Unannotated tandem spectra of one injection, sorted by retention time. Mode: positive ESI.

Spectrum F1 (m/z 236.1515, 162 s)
101.061 11
112.045 6
126.986 7
129.021 6
129.054 48
130.065 6
135.015 7
139.007 7
151.999 6
156.958 7
157.015 7
166.974 6
183.098 6
185.016 7
192.992 6
201.113 100
202.115 6
215.924 6
219.118 8
220.122 6
226.952 6
229.017 6

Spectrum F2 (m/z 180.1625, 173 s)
97.967 4
101.098 12
107.072 48
132.958 7
139.011 9
139.960 6
141.070 7
141.958 6
145.021 8
149.983 6
154.076 7
154.119 8
157.973 7
159.967 5
163.134 100
163.933 6
164.135 11
167.056 6
175.057 6
178.185 6

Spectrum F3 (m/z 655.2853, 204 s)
129.022 16
147.030 12
185.006 12
213.094 9
231.089 14
238.028 9
240.992 9
241.079 26
245.061 8
257.071 41
258.076 12
259.082 25
275.083 81
276.088 17
329.119 12
347.138 11
365.103 100
365.234 9
366.106 16
367.102 49
368.103 11
655.278 11

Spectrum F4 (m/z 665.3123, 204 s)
111.011 4
129.024 4
165.040 8
186.013 4
213.079 5
239.048 4
240.070 4
257.069 9
259.085 8
275.080 40
276.080 5
288.048 4
313.164 8
329.129 6
373.066 7
373.128 6
374.121 4
375.133 100
376.137 20
377.131 7
379.128 6
388.117 4

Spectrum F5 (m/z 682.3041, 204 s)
133.054 6
174.993 6
239.063 6
241.029 9
257.072 24
258.055 6
259.079 9
275.082 44
291.055 6
294.097 6
302.076 6
329.123 11
345.097 14
346.101 6
347.094 10
347.140 9
391.111 9
392.123 100
393.122 31
394.134 7
479.551 6
542.441 7

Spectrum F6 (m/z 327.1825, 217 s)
133.008 26
173.157 28
239.959 31
250.066 32
265.252 31
267.268 19
269.021 26
285.281 100
286.276 27
286.925 26
287.057 32
291.870 30
295.198 30
303.288 27
305.958 30
309.887 27
325.208 22

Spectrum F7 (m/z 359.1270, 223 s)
105.034 7
163.074 10
209.945 3
213.082 4
235.960 3
263.016 4
263.158 3
287.201 3
288.936 3
295.158 2
321.690 4
357.220 4
359.124 100

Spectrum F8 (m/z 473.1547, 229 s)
105.033 6
106.036 5
160.993 11
179.000 22
180.996 5
197.011 27
198.021 6
199.009 6
215.022 22
219.021 6
233.042 5
234.033 6
251.054 6
279.054 55
280.059 7
280.219 6
287.073 5
297.066 100
298.068 21
315.078 10
316.077 12
463.158 5

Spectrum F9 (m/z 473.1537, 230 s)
160.991 21
179.000 30
180.001 7
197.011 26
198.015 11
215.021 11
217.079 4
269.047 5
275.045 5
279.054 38
280.059 7
280.229 4
293.189 4
296.061 5
297.066 100
298.068 14
299.068 10
315.075 11
318.953 4
401.683 5
427.137 4
439.136 5

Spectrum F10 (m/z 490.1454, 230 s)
105.032 19
117.004 12
132.973 9
150.985 13
155.988 9
178.999 21
197.013 23
215.024 48
226.031 11
269.034 12
295.073 33
295.922 10
296.043 22
298.252 10
314.055 100
315.064 16
317.052 10
332.068 35
371.055 18
443.110 29
444.124 12
490.141 23

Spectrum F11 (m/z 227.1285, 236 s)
105.038 7
128.954 6
141.963 5
145.930 10
149.057 6
156.995 6
163.935 6
181.030 6
181.953 5
182.075 6
185.923 6
186.018 6
186.955 6
186.982 6
195.035 6
202.972 6
203.020 6
203.936 9
204.030 7
227.126 100

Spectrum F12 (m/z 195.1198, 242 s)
88.027 4
92.963 4
105.034 100
106.035 11
123.044 30
135.018 4
146.970 3
152.959 4
154.965 3
177.092 15
192.081 4

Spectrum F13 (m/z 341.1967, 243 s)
105.033 7
157.087 4
163.079 5
197.990 3
223.081 4
229.952 3
242.064 3
242.859 3
265.919 4
267.036 3
281.143 2
285.005 4
339.156 3
341.193 100

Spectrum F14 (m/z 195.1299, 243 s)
96.996 6
105.034 100
106.037 16
115.947 7
122.882 5
123.045 33
124.046 6
166.084 7
168.006 6
169.095 8
177.092 16

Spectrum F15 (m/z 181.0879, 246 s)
95.049 13
96.059 3
97.971 5
105.036 4
113.963 3
114.964 4
121.027 15
125.960 3
139.040 100
140.041 9
141.959 5
142.958 3
156.137 2
166.984 3
179.016 3

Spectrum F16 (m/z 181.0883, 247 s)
95.049 15
121.028 18
122.032 4
139.039 100
140.042 8
141.042 2
156.140 3
157.049 2
165.040 2

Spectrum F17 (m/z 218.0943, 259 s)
97.004 81
97.069 81
97.988 73
101.951 81
107.079 81
135.967 73
173.105 77
180.136 96
183.072 73
201.081 69
201.107 100

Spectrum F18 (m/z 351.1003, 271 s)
105.033 19
177.093 46
178.092 8
181.017 7
217.082 7
248.913 7
276.980 8
349.168 10
349.195 10
351.096 100

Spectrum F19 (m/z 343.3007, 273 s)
163.076 12
164.077 7
171.867 8
226.217 8
240.232 100
241.234 38
251.058 8
261.092 8

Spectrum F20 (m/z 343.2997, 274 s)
105.036 3
163.075 12
177.096 3
183.177 3
200.910 5
215.025 3
217.085 3
223.079 4
240.231 100
241.081 5
241.237 18
242.238 3
273.103 3
286.999 4
294.959 3
319.860 3
324.019 3
341.265 3
341.338 2

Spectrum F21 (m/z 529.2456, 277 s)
238.053 4
257.071 6
259.091 4
274.103 3
275.085 10
374.118 5
388.035 4
411.703 4
425.508 4
441.179 3
527.283 9
529.241 100

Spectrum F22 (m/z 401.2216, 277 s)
101.059 6
111.042 3
129.053 6
148.068 3
183.103 12
184.103 4
201.114 12
202.115 5
203.116 2
219.132 4
255.160 13
273.168 6
274.169 5
295.218 3
313.178 3
329.150 3
399.297 4
401.218 100

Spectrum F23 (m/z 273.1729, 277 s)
101.062 11
111.045 39
123.960 10
129.056 19
139.112 9
147.073 10
152.031 10
158.995 11
173.050 10
179.051 9
186.040 9
187.045 10
200.054 14
201.045 14
201.112 56
202.118 14
207.074 10
218.997 14
228.070 22
237.073 10
242.023 15
273.170 100

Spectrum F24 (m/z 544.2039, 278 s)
111.047 31
118.945 27
137.100 27
165.984 55
169.967 30
173.995 51
175.003 49
183.104 100
200.981 32
205.008 31
209.019 29
219.002 53
227.010 30
245.040 31
254.024 29
258.090 31
291.053 51
327.047 30
345.090 31
457.152 55
472.135 39
527.195 38

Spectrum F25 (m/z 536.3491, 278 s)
111.045 13
133.102 8
149.058 11
201.118 10
202.126 8
273.171 27
274.178 10
291.181 12
318.134 8
401.218 52
402.220 19
423.186 8
443.194 13
457.205 8
473.273 44
491.279 13
515.245 31
516.253 10
517.255 9
533.206 9
534.238 9
536.342 100

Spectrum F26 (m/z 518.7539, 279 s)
111.046 16
183.101 11
201.051 10
201.113 17
218.992 6
222.035 6
273.042 7
273.111 12
273.169 14
274.098 7
285.045 6
344.089 6
345.099 17
401.092 10
401.211 18
402.218 6
473.273 19
474.281 6
491.291 6
515.272 100
516.275 50
518.746 29

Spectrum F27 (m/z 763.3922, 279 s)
201.114 16
237.076 32
238.078 19
273.039 8
273.104 44
273.171 34
274.104 29
275.103 11
401.098 11
401.209 11
456.144 15
457.154 18
473.154 25
473.271 12
517.250 14
518.244 100
518.747 35
519.245 40
519.747 10
520.245 40
544.187 15
545.203 23

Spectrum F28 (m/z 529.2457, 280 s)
279.066 5
279.903 4
370.653 4
424.463 4
439.165 3
441.177 11
442.175 6
445.174 4
486.201 4
527.280 6
529.240 100

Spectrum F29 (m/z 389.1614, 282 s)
105.033 4
121.068 6
149.060 11
197.009 5
267.121 7
271.080 5
289.040 5
290.032 5
294.095 6
302.017 5
330.977 7
370.194 5
373.191 5
389.158 100

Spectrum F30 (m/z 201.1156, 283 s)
97.990 6
101.060 13
105.034 9
106.045 6
111.043 15
129.054 12
135.043 7
141.026 5
143.165 7
155.111 6
158.959 12
167.003 8
172.039 8
176.007 7
176.967 5
177.045 6
185.057 7
199.063 20
201.112 100

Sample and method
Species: Homo sapiens
MS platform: maXis
Preparation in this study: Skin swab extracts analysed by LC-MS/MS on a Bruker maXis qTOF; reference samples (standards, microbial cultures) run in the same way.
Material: skin swab
Study: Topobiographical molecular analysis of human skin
